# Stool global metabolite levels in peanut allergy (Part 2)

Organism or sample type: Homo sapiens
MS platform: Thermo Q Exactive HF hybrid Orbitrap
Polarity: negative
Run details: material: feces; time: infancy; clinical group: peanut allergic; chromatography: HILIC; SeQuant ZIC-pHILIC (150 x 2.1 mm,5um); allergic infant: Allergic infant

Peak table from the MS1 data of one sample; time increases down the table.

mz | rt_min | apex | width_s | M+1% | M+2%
124.0395 | 5.73 | 5.3e4 | 11 | - | -
427.1823 | 5.73 | 4.9e4 | 24 | - | -
300.3515 | 5.75 | 9.1e4 | 35 | - | -
203.3765 | 5.75 | 9.0e4 | 11 | - | -
204.7594 | 5.75 | 8.9e4 | 11 | - | -
263.0959 | 5.75 | 6.8e4 | 12 | - | -
267.1464 | 5.75 | 6.3e4 | 15 | - | -
99.0441 | 5.75 | 6.1e4 | 9 | - | -
121.7859 | 5.75 | 4.3e4 | 6 | - | -
111.0398 | 5.77 | 2.8e5 | 7 | - | -
284.0597 | 5.77 | 1.8e5 | 25 | - | -
179.0344 | 5.77 | 1.0e5 | 19 | - | -
126.0553 | 5.77 | 9.1e4 | 11 | - | -
101.0234 | 5.77 | 7.2e4 | 10 | - | -
325.0723 | 5.77 | 7.0e4 | 21 | - | -
112.0159 | 5.77 | 6.6e4 | 8 | - | -
88.0108 | 5.77 | 6.4e4 | 25 | - | -
117.0185 | 5.77 | 5.7e4 | 8 | - | -
393.0738 | 5.77 | 4.5e4 | 15 | - | -
178.5949 | 5.77 | 4.3e4 | 12 | - | -
251.0883 | 5.77 | 4.1e4 | 6 | - | -
171.0386 | 5.79 | 1.6e5 | 25 | - | -
316.0939 | 5.79 | 7.3e4 | 11 | - | -
388.1017 | 5.79 | 6.5e4 | 13 | - | -
363.1773 | 5.79 | 6.3e4 | 25 | - | -
112.0392 | 5.79 | 5.0e4 | 11 | - | -
284.2677 | 5.79 | 4.1e4 | 25 | - | -
223.0455 | 5.81 | 2.6e5 | 24 | - | -
103.0206 | 5.81 | 2.4e5 | 7 | - | -
239.0485 | 5.81 | 2.0e5 | 22 | 25 | -
225.0877 | 5.81 | 1.8e5 | 32 | - | -
115.0392 | 5.81 | 1.7e5 | 13 | - | -
357.1052 | 5.81 | 1.6e5 | 12 | - | -
300.3484 | 5.81 | 1.4e5 | 6 | - | -
160.5614 | 5.81 | 1.2e5 | 14 | - | -
161.5306 | 5.81 | 1.1e5 | 15 | - | -
370.1153 | 5.81 | 9.2e4 | 12 | - | -
316.0998 | 5.81 | 8.6e4 | 13 | - | -
267.6579 | 5.81 | 8.0e4 | 25 | 50 | -
224.0407 | 5.81 | 7.5e4 | 9 | - | -
211.0608 | 5.81 | 5.7e4 | 16 | - | -
189.0955 | 5.81 | 5.5e4 | 11 | - | -
239.0785 | 5.81 | 5.5e4 | 11 | - | -
332.1252 | 5.81 | 5.2e4 | 19 | - | -
350.1459 | 5.81 | 5.1e4 | 10 | - | -
199.0357 | 5.81 | 4.8e4 | 5 | - | -
183.0270 | 5.81 | 4.7e4 | 16 | - | -
86.9934 | 5.81 | 4.6e4 | 5 | - | -
107.8765 | 5.81 | 4.4e4 | 22 | - | -
204.1238 | 5.81 | 4.2e4 | 21 | - | -
131.0432 | 5.81 | 4.1e4 | 7 | - | -
536.3227 | 5.83 | 6.8e4 | 19 | - | -
103.9979 | 5.83 | 5.1e4 | 10 | - | -
158.0454 | 5.83 | 5.0e4 | 14 | - | -
254.0703 | 5.85 | 2.1e5 | 19 | - | -
93.0336 | 5.85 | 1.4e5 | 19 | - | -
151.0119 | 5.85 | 1.3e5 | 12 | - | -
177.0763 | 5.85 | 1.2e5 | 10 | - | -
195.0018 | 5.85 | 8.4e4 | 11 | - | -
163.0515 | 5.85 | 7.7e4 | 22 | 21 | -
88.0112 | 5.85 | 7.6e4 | 17 | - | -
159.0298 | 5.85 | 6.9e4 | 14 | - | -
117.0185 | 5.85 | 6.2e4 | 6 | - | -
112.0162 | 5.85 | 5.9e4 | 10 | - | -
236.0563 | 5.85 | 5.7e4 | 18 | - | -
161.0244 | 5.85 | 5.6e4 | 21 | - | -
194.0681 | 5.85 | 4.4e4 | 10 | - | -
143.1071 | 5.88 | 1.4e5 | 25 | - | -
130.0865 | 5.88 | 1.2e5 | 16 | - | -
318.1668 | 5.88 | 1.0e5 | 27 | - | -
121.0286 | 5.88 | 9.9e4 | 11 | - | -
156.0659 | 5.88 | 8.2e4 | 24 | - | -
293.1005 | 5.88 | 8.0e4 | 24 | - | -
112.0396 | 5.88 | 7.0e4 | 15 | - | -
87.0222 | 5.88 | 6.7e4 | 16 | - | -
206.0734 | 5.88 | 5.3e4 | 7 | - | -
169.0976 | 5.88 | 4.5e4 | 8 | - | -
122.9669 | 5.88 | 4.0e4 | 6 | - | -
240.0564 | 5.90 | 1.3e5 | 31 | - | -
262.0753 | 5.90 | 8.7e4 | 20 | - | -
389.0915 | 5.90 | 6.8e4 | 25 | - | -
88.0393 | 5.90 | 6.4e4 | 15 | - | -
164.0523 | 5.90 | 4.4e4 | 20 | - | -
91.0386 | 5.90 | 4.2e4 | 18 | - | -
234.0981 | 5.90 | 4.1e4 | 10 | - | -
257.1139 | 5.90 | 4.0e4 | 12 | - | -
327.0945 | 5.93 | 2.2e5 | 11 | 15 | -
115.0756 | 5.93 | 9.7e4 | 9 | - | -
90.9701 | 5.93 | 8.9e4 | 44 | - | -
178.0339 | 5.93 | 7.2e4 | 34 | - | -
221.0663 | 5.93 | 7.0e4 | 23 | - | -
364.1248 | 5.93 | 6.0e4 | 35 | - | -
125.0345 | 5.93 | 5.0e4 | 17 | - | -
172.0396 | 5.93 | 4.7e4 | 15 | - | -
280.1052 | 5.93 | 4.1e4 | 13 | - | -
161.1193 | 5.93 | 4.1e4 | 13 | - | -
134.0464 | 5.95 | 1.3e5 | 9 | - | -
101.0599 | 5.95 | 8.5e4 | 20 | - | -
80.0107 | 5.95 | 7.7e4 | 26 | - | -
132.0115 | 5.95 | 4.5e4 | 4 | - | -
190.0537 | 5.97 | 9.6e4 | 25 | - | -
130.0867 | 5.97 | 9.2e4 | 22 | - | -
208.0751 | 5.97 | 7.1e4 | 7 | 36 | -
228.0370 | 5.97 | 6.2e4 | 13 | - | -
266.0892 | 5.97 | 5.5e4 | 22 | - | -
166.0536 | 6.00 | 3.1e5 | 16 | - | -
217.1189 | 6.00 | 2.8e5 | 55 | 11 | -
216.0874 | 6.00 | 2.8e5 | 29 | 7 | -
184.0609 | 6.00 | 1.8e5 | 23 | - | -
194.0414 | 6.00 | 1.6e5 | 32 | - | -
186.0767 | 6.00 | 8.9e4 | 24 | - | -
201.0876 | 6.00 | 8.2e4 | 14 | - | -
433.2377 | 6.00 | 7.9e4 | 27 | 28 | -
86.9929 | 6.00 | 7.4e4 | 24 | - | -
99.0443 | 6.00 | 5.6e4 | 22 | - | -
342.0875 | 6.00 | 4.6e4 | 15 | - | -
95.9788 | 6.00 | 4.6e4 | 15 | - | -
358.1983 | 6.00 | 4.5e4 | 17 | - | -
87.0227 | 6.00 | 4.3e4 | 17 | - | -
165.0027 | 6.00 | 4.3e4 | 12 | - | -
179.0377 | 6.02 | 2.1e5 | 26 | - | -
104.0166 | 6.02 | 2.0e5 | 14 | - | -
73.0171 | 6.02 | 1.1e5 | 5 | - | -
132.0117 | 6.02 | 8.5e4 | 15 | - | -
73.0393 | 6.02 | 6.4e4 | 6 | - | -
131.0343 | 6.02 | 4.1e4 | 12 | - | -
175.9959 | 6.02 | 3.9e4 | 22 | - | -
134.0464 | 6.05 | 1.4e5 | 6 | - | -
93.0336 | 6.05 | 1.2e5 | 17 | - | -
121.0287 | 6.05 | 8.9e4 | 12 | - | -
142.0500 | 6.05 | 7.2e4 | 22 | - | -
100.0393 | 6.05 | 7.0e4 | 26 | - | -
266.0899 | 6.05 | 7.0e4 | 12 | - | -
145.0499 | 6.05 | 5.5e4 | 7 | - | -
130.0499 | 6.05 | 4.5e4 | 20 | - | -
270.0441 | 6.08 | 1.2e5 | 23 | - | -
201.0879 | 6.08 | 6.2e4 | 12 | - | -
263.0776 | 6.08 | 6.1e4 | 25 | - | -
114.0676 | 6.08 | 4.8e4 | 20 | - | -
100.0395 | 6.10 | 1.0e5 | 22 | - | -
422.1755 | 6.10 | 9.7e4 | 47 | - | -
101.0235 | 6.10 | 7.9e4 | 35 | - | -
277.0247 | 6.10 | 6.7e4 | 10 | - | -
96.9688 | 6.10 | 6.2e4 | 19 | - | -
75.0333 | 6.10 | 4.1e4 | 9 | - | -
304.0972 | 6.10 | 4.0e4 | 21 | - | -
113.0237 | 6.10 | 3.9e4 | 7 | - | -
277.0863 | 6.12 | 1.8e5 | 28 | - | -
287.1248 | 6.12 | 8.2e4 | 25 | - | -
257.0777 | 6.12 | 6.2e4 | 22 | - | -
131.0344 | 6.12 | 5.1e4 | 7 | - | -
110.9534 | 6.14 | 6.0e4 | 11 | - | -
265.0674 | 6.14 | 4.0e4 | 22 | - | -
207.0770 | 6.17 | 4.0e4 | 13 | - | -
105.0548 | 6.19 | 2.4e5 | 4 | - | -
195.0326 | 6.19 | 2.0e5 | 25 | - | -
145.0137 | 6.19 | 5.1e4 | 13 | - | -
267.0831 | 6.19 | 4.2e4 | 18 | - | -
344.6540 | 6.19 | 4.0e4 | 10 | 42 | -
255.0985 | 6.22 | 1.9e5 | 26 | 12 | -
330.0864 | 6.22 | 1.7e5 | 16 | 13 | -
112.9707 | 6.22 | 8.1e4 | 15 | - | -
178.9650 | 6.22 | 5.9e4 | 21 | - | -
263.0711 | 6.22 | 5.3e4 | 16 | - | -
145.0499 | 6.24 | 9.9e4 | 10 | - | -
314.0549 | 6.24 | 6.7e4 | 13 | - | -
173.0444 | 6.24 | 4.0e4 | 22 | - | -
241.0939 | 6.26 | 1.7e5 | 18 | - | -
160.0069 | 6.26 | 1.6e5 | 22 | - | -
258.1458 | 6.26 | 1.5e5 | 48 | - | -
281.0698 | 6.26 | 1.4e5 | 35 | - | -
144.0297 | 6.26 | 1.0e5 | 22 | - | -
175.0606 | 6.26 | 6.0e4 | 30 | - | -
263.0704 | 6.26 | 4.8e4 | 25 | - | -
148.0685 | 6.26 | 4.6e4 | 4 | - | -
165.0298 | 6.29 | 2.3e5 | 23 | - | -
224.0559 | 6.29 | 2.3e5 | 14 | - | -
163.0606 | 6.29 | 2.1e5 | 25 | - | -
230.0884 | 6.29 | 1.7e5 | 35 | 36 | -
281.0990 | 6.29 | 1.6e5 | 20 | - | -
231.0981 | 6.29 | 9.2e4 | 24 | - | -
142.0503 | 6.29 | 8.4e4 | 22 | - | -
437.2144 | 6.29 | 5.7e4 | 14 | - | -
202.0715 | 6.29 | 5.1e4 | 25 | - | -
204.0116 | 6.29 | 4.8e4 | 10 | - | -
240.0849 | 6.29 | 4.4e4 | 11 | - | -
125.0461 | 6.29 | 4.1e4 | 9 | - | -
124.0066 | 6.31 | 2.8e5 | 22 | - | -
130.0499 | 6.31 | 1.7e5 | 7 | - | -
119.0341 | 6.31 | 1.4e5 | 22 | - | -
93.0332 | 6.31 | 1.0e5 | 18 | - | -
286.0599 | 6.31 | 4.5e4 | 9 | - | -
393.1877 | 6.31 | 4.1e4 | 14 | - | -
163.0604 | 6.34 | 2.1e5 | 14 | - | -
124.0059 | 6.34 | 1.8e5 | 15 | - | -
119.0333 | 6.34 | 6.3e4 | 19 | - | -
110.9570 | 6.34 | 4.6e4 | 17 | - | -
218.0448 | 6.34 | 4.0e4 | 19 | - | -
111.0191 | 6.36 | 2.5e5 | 21 | - | -
233.0597 | 6.36 | 2.0e5 | 22 | - | -
